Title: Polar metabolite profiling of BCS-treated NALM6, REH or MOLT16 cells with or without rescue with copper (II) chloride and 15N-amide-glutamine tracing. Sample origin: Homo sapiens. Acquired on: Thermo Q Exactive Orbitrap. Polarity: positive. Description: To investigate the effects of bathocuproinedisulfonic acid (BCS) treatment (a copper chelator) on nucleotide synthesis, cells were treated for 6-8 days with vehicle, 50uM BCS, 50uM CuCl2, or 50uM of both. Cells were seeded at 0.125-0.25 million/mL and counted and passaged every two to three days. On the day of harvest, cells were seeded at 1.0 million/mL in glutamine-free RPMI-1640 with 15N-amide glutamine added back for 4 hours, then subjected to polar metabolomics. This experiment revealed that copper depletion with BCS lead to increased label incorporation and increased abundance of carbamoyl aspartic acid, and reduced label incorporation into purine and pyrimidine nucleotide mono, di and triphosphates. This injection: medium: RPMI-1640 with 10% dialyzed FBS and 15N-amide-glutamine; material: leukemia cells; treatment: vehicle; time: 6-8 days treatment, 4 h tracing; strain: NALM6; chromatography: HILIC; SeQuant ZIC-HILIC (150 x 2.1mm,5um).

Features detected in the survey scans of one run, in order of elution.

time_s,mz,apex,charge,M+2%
269,756.546,8.1e4,-,-
269,290.268,6.1e4,-,-
270,869.938,1.4e5,-,-
270,267.083,6.3e4,-,-
272,446.003,2.6e5,-,-
272,140.082,2.1e5,-,-
272,347.107,1.8e5,-,-
272,278.086,1.6e5,-,-
272,362.972,1.2e5,-,-
272,229.154,9.4e4,-,-
272,271.044,8.6e4,-,-
272,181.109,8.5e4,-,-
272,259.092,6.6e4,-,-
272,447.346,6.3e4,-,-
272,524.370,6.0e4,-,-
273,413.993,7.0e5,-,-
273,98.071,3.7e5,-,-
273,382.981,2.1e5,-,-
273,791.962,1.7e5,-,-
273,103.087,1.1e5,-,-
273,87.092,9.5e4,-,-
273,90.217,9.1e4,-,-
273,403.004,8.8e4,-,-
273,99.055,8.8e4,-,-
273,736.572,7.9e4,-,-
273,362.155,7.8e4,-,-
273,403.303,6.8e4,-,-
273,87.399,6.5e4,-,-
273,279.092,6.3e4,-,-
273,775.632,5.9e4,-,-
275,85.076,3.4e5,-,-
275,284.068,2.4e5,-,-
275,382.015,2.3e5,-,-
275,380.983,1.8e5,-,-
275,113.023,8.2e4,-,-
276,245.095,3.5e5,-,-
276,126.103,1.0e5,-,-
276,576.004,9.4e4,-,-
276,753.554,7.3e4,-,-
279,84.044,7.4e4,-,-
279,436.932,6.7e4,-,-
281,201.087,4.7e5,-,-
281,227.085,1.0e5,-,-
282,125.071,5.5e5,-,-
282,381.990,1.4e5,-,-
282,163.098,1.3e5,-,-
282,215.139,1.2e5,-,-
282,167.093,8.8e4,-,-
282,394.014,8.5e4,-,-
282,214.032,6.6e4,-,-
283,165.066,1.1e5,-,-
283,294.053,9.1e4,-,-
283,181.991,9.0e4,-,-
283,202.017,8.6e4,-,-
283,123.092,7.5e4,-,-
283,610.980,7.2e4,-,-
285,348.993,6.6e5,-,-
285,122.096,6.5e5,-,-
285,368.011,3.2e5,1,-
285,256.107,2.1e5,-,-
285,810.005,2.0e5,-,-
285,398.009,1.9e5,-,-
285,176.105,1.0e5,-,-
285,132.066,9.1e4,-,-
285,93.021,8.1e4,-,-
286,257.115,3.7e5,-,-
286,89.995,3.5e5,-,-
286,413.959,1.8e5,-,-
286,594.030,1.1e5,-,-
286,90.547,1.1e5,-,-
286,245.113,6.1e4,-,-
288,572.084,1.7e5,-,-
288,103.054,1.5e5,-,-
288,604.057,1.4e5,-,-
288,347.981,1.0e5,-,-
288,199.117,9.7e4,-,-
288,320.044,9.1e4,-,-
288,184.097,8.2e4,-,-
288,328.109,8.1e4,-,-
288,198.149,7.8e4,-,-
288,280.161,6.4e4,-,-
289,187.181,2.3e5,-,-
289,103.955,1.4e5,-,-
289,176.122,1.2e5,-,-
289,149.064,1.2e5,-,-
289,562.056,9.3e4,-,-
289,414.229,6.2e4,-,-
291,118.065,2.6e5,-,-
291,304.050,1.7e5,-,-
291,131.049,1.4e5,-,-
291,217.140,9.7e4,-,-
292,414.042,2.7e5,-,-
292,158.090,1.8e5,-,-
292,190.086,8.5e4,-,-
292,287.086,6.9e4,-,-
294,111.081,3.0e5,-,-
294,152.108,1.2e5,-,-
294,178.118,8.4e4,-,-
294,174.107,7.9e4,-,-
294,77.038,7.0e4,-,-
295,221.121,3.1e5,-,-
295,231.097,1.6e5,-,-
295,152.071,1.5e5,-,-
295,126.066,1.5e5,-,-
295,149.082,1.3e5,-,-
295,179.093,1.3e5,-,-
295,193.109,1.2e5,-,-
295,150.103,1.2e5,-,-
295,216.086,9.2e4,-,-
295,164.082,9.1e4,-,-
295,191.093,8.2e4,-,-
295,207.124,7.0e4,-,-
295,168.113,6.9e4,-,-
295,144.081,6.2e4,-,-
296,73.076,6.8e5,-,-
296,98.071,5.0e5,-,-
296,111.092,4.5e5,-,-
296,416.012,4.0e5,-,-
296,137.082,3.6e5,-,-
296,140.082,3.2e5,-,-
296,154.098,2.8e5,-,-
296,151.098,2.7e5,-,-
296,122.071,1.9e5,-,-
296,127.087,1.8e5,-,-
296,126.103,1.7e5,-,-
296,151.087,1.6e5,-,-
296,115.087,1.6e5,-,-
296,145.097,1.6e5,-,-
296,131.082,1.5e5,-,-
296,163.098,1.5e5,-,-
296,138.103,1.3e5,-,-
296,181.109,1.3e5,-,-
296,170.093,1.2e5,-,-
296,139.098,1.2e5,-,-
296,128.082,1.1e5,-,-
296,123.067,1.1e5,-,-
296,99.055,1.0e5,-,-
296,167.093,1.0e5,-,-
296,165.114,9.9e4,-,-
296,103.087,8.9e4,-,-
296,175.116,8.7e4,-,-
296,178.109,6.6e4,-,-
296,114.055,6.3e4,-,-
296,142.086,6.0e4,-,-
298,85.076,6.5e5,-,-
298,284.069,3.1e5,-,-
298,354.010,9.4e4,-,-
298,537.193,8.3e4,-,-
298,307.266,7.4e4,-,-
298,403.118,7.2e4,-,-
298,354.119,6.0e4,-,-
298,246.097,5.9e4,-,-
299,196.080,3.3e5,-,-
299,122.006,2.4e5,-,-
299,187.072,1.0e5,-,-
299,183.077,1.0e5,-,-
299,721.501,7.5e4,-,-
299,205.071,6.4e4,-,-
301,182.045,1.4e5,-,-
302,186.076,2.1e5,-,-
304,89.995,3.1e5,-,-
304,544.034,2.7e5,1,-
304,103.039,1.2e5,-,-
304,353.022,7.3e4,-,-
304,219.174,6.9e4,-,-
304,112.039,6.6e4,-,-
304,182.009,6.1e4,-,-
308,202.071,7.1e5,1,-
308,222.097,5.3e5,-,-
308,86.096,4.8e5,-,-
308,232.081,2.7e5,-,-
308,122.006,2.5e5,-,-
308,160.061,1.2e5,-,-
308,536.167,7.2e4,-,-
308,288.195,6.3e4,-,-
310,98.071,5.8e5,-,-
310,481.048,2.9e5,-,-
311,870.940,6.7e4,-,-
311,84.044,6.6e4,-,-
312,155.082,2.6e5,-,-
312,214.071,1.7e5,-,-
312,414.228,9.4e4,-,-
312,202.180,6.5e4,-,-
314,90.108,4.8e5,-,-
314,379.970,3.7e5,-,-
314,413.959,2.4e5,-,-
314,814.970,2.4e5,-,-
314,90.219,1.5e5,-,-
314,90.547,8.9e4,-,-
314,792.946,7.1e4,-,-
314,90.330,6.2e4,-,-
314,163.148,6.1e4,-,-
314,202.493,6.0e4,-,-
315,111.055,5.1e5,-,-
315,142.050,1.5e5,-,-
315,199.144,1.2e5,-,-
315,163.076,8.1e4,-,-
315,184.061,7.5e4,-,-
315,445.175,6.6e4,-,-
315,371.313,6.5e4,-,-
317,129.066,4.8e5,-,-
317,121.028,6.0e4,-,-
318,818.927,7.7e4,-,-
318,461.207,6.3e4,-,-
320,137.082,6.8e5,-,-
320,140.082,6.8e5,-,-
320,222.097,6.7e5,-,-
320,112.087,6.6e5,-,-
320,73.076,6.5e5,-,-
320,98.071,5.0e5,-,-
320,151.098,4.6e5,-,-
320,154.098,4.4e5,-,-
320,136.087,4.1e5,-,-
320,122.071,3.6e5,-,-
320,110.071,3.4e5,-,-
320,163.098,3.3e5,-,-
320,125.082,3.1e5,-,-
320,175.098,3.1e5,-,-
320,179.093,2.9e5,-,-
320,123.067,2.8e5,-,-
320,169.108,2.8e5,-,-
320,150.103,2.5e5,-,-
320,138.066,2.5e5,-,-
320,166.098,2.4e5,-,-
320,138.103,2.3e5,-,-
320,149.082,2.3e5,-,-
320,170.093,2.2e5,-,-
320,193.109,2.2e5,-,-
320,127.087,2.1e5,-,-
320,164.082,2.1e5,-,-
320,194.104,2.0e5,-,-
320,168.113,2.0e5,-,-
320,126.066,1.9e5,-,-
320,139.098,1.9e5,-,-
320,167.093,1.8e5,-,-
320,148.087,1.4e5,-,-
320,187.098,1.3e5,-,-
320,153.077,1.1e5,-,-
320,176.093,1.0e5,-,-
320,307.048,8.0e4,-,-
320,203.103,7.4e4,-,-
320,354.012,7.2e4,-,-
320,114.055,6.2e4,-,-
320,209.092,6.1e4,-,-
321,765.989,9.4e4,-,-
321,93.021,5.9e4,-,-
323,200.176,2.6e5,1,-
323,132.097,1.4e5,-,-
323,280.161,6.8e4,-,-
324,810.005,2.9e5,-,-
324,229.081,1.5e5,-,-
324,132.098,1.3e5,-,-
324,188.056,7.4e4,-,-
324,302.246,7.4e4,-,-
324,159.077,6.1e4,-,-
325,73.076,3.5e5,-,-
325,87.092,3.1e5,-,-
325,163.075,7.2e4,-,-
327,211.071,5.1e5,-,-
327,112.087,4.5e5,-,-
327,137.082,3.6e5,-,-
327,111.092,3.1e5,-,-
327,140.082,2.9e5,-,-
327,210.124,1.9e5,-,-
327,131.082,1.7e5,-,-
327,206.103,1.0e5,-,-
327,294.053,8.4e4,-,-
327,237.196,6.3e4,-,-
327,100.076,6.1e4,-,-
328,222.097,6.6e5,-,-
328,130.159,5.1e5,1,-
328,204.123,2.9e5,-,-
328,418.008,2.4e5,-,-
328,179.093,1.4e5,-,-
328,581.009,1.3e5,-,-
328,350.986,1.3e5,-,-
328,414.984,1.1e5,-,-
328,288.195,7.0e4,-,-
328,144.175,6.6e4,-,-
330,247.092,3.7e5,-,-
330,157.134,8.7e4,-,-
333,396.978,2.2e5,-,-
333,212.075,6.5e4,-,-
334,158.118,2.3e5,-,-
334,366.993,7.1e4,-,-
334,815.970,6.5e4,-,-
336,810.052,2.2e5,1,-
336,103.500,2.2e5,-,-
336,128.059,1.2e5,-,-
336,90.220,8.5e4,-,-
336,810.074,8.0e4,-,-
336,128.045,6.1e4,-,-
337,380.963,2.0e5,1,-
337,155.107,5.9e4,-,-
340,140.034,9.0e4,-,-
340,442.036,7.6e4,-,-
341,90.108,3.6e5,-,-
341,417.996,2.5e5,-,-
341,108.044,1.8e5,-,-
341,415.971,1.0e5,-,-
341,112.051,9.2e4,-,-
341,266.087,6.9e4,-,-
341,406.068,6.6e4,-,-
343,309.125,2.8e5,-,-
343,403.004,1.7e5,-,-
343,160.043,1.4e5,-,-
343,287.086,1.3e5,-,-
343,114.045,1.3e5,-,-
343,260.076,8.8e4,-,-
343,268.081,8.4e4,-,-
343,272.076,7.8e4,-,-
343,355.064,7.8e4,-,-
344,158.045,6.9e5,-,-
344,398.975,5.2e5,1,-
344,415.096,4.6e5,-,-
344,174.076,2.3e5,-,-
344,215.066,2.1e5,-,-
344,127.050,1.9e5,-,-
344,208.064,1.8e5,-,-
344,345.085,1.8e5,-,-
344,152.071,1.7e5,-,-
344,153.066,1.4e5,-,-
344,217.118,1.3e5,-,-
344,90.547,9.7e4,-,-
344,400.026,7.4e4,-,-
344,438.059,7.2e4,-,-
344,202.017,6.5e4,-,-
346,528.075,5.5e5,1,-
346,271.037,4.0e5,-,-
346,200.056,1.9e5,-,-
346,217.097,1.7e5,-,-
346,272.990,7.6e4,-,-
346,537.193,7.5e4,-,-
346,113.048,7.0e4,-,-
346,213.087,5.9e4,-,-
347,301.047,3.6e5,-,-
347,204.087,2.6e5,-,-
347,157.061,1.5e5,-,-
347,526.022,1.2e5,-,-
347,188.092,9.8e4,-,-
347,144.081,9.0e4,-,-
347,182.009,7.0e4,-,-
347,384.994,6.7e4,-,-
347,151.009,6.6e4,-,-
347,142.086,6.6e4,-,-
347,128.144,6.3e4,-,-
349,191.028,2.6e5,-,-
349,136.087,1.7e5,-,-
349,286.091,1.2e5,-,-
349,168.090,1.1e5,-,-
349,261.060,1.1e5,-,-
349,289.071,1.1e5,-,-
349,779.969,1.0e5,-,-
349,181.991,9.5e4,-,-
349,384.001,9.2e4,-,-
349,348.974,7.1e4,-,-
349,203.062,6.8e4,-,-
350,302.988,3.5e5,1,-
350,337.010,1.3e5,-,-
350,91.107,1.2e5,-,-
350,139.125,1.2e5,-,-
350,283.037,1.0e5,-,-
350,242.175,9.6e4,-,-
350,358.366,9.2e4,-,-
350,127.073,7.3e4,-,-
350,461.206,6.8e4,-,-
350,200.165,6.0e4,-,-
352,138.116,6.3e5,-,-
352,346.977,5.4e5,-,-
352,762.587,1.6e5,-,-
352,246.068,1.1e5,-,-
352,247.011,1.0e5,-,-
352,229.199,1.0e5,-,-
352,748.991,7.9e4,-,-
352,198.149,7.6e4,-,-
352,315.173,6.3e4,-,-
353,382.999,5.8e5,-,-
353,153.042,5.7e5,1,-
353,184.006,5.0e5,-,-
353,140.017,4.3e5,-,-
353,778.966,3.4e5,-,-
353,122.006,3.3e5,-,-
353,764.987,2.5e5,-,-
353,320.022,2.0e5,-,-
353,353.021,1.1e5,-,-
353,567.062,1.0e5,-,-
353,790.617,7.0e4,-,-
353,445.176,6.1e4,-,-
353,394.169,6.0e4,-,-
354,150.001,4.9e5,-,-
354,231.097,3.1e5,-,-
354,560.044,3.0e5,-,-
354,133.099,3.0e5,-,-
354,332.999,2.8e5,-,-
354,406.014,2.6e5,-,-
354,165.996,2.4e5,-,-
354,173.129,1.5e5,-,-
354,733.000,1.4e5,-,-
354,90.547,1.0e5,-,-
354,367.987,9.3e4,-,-
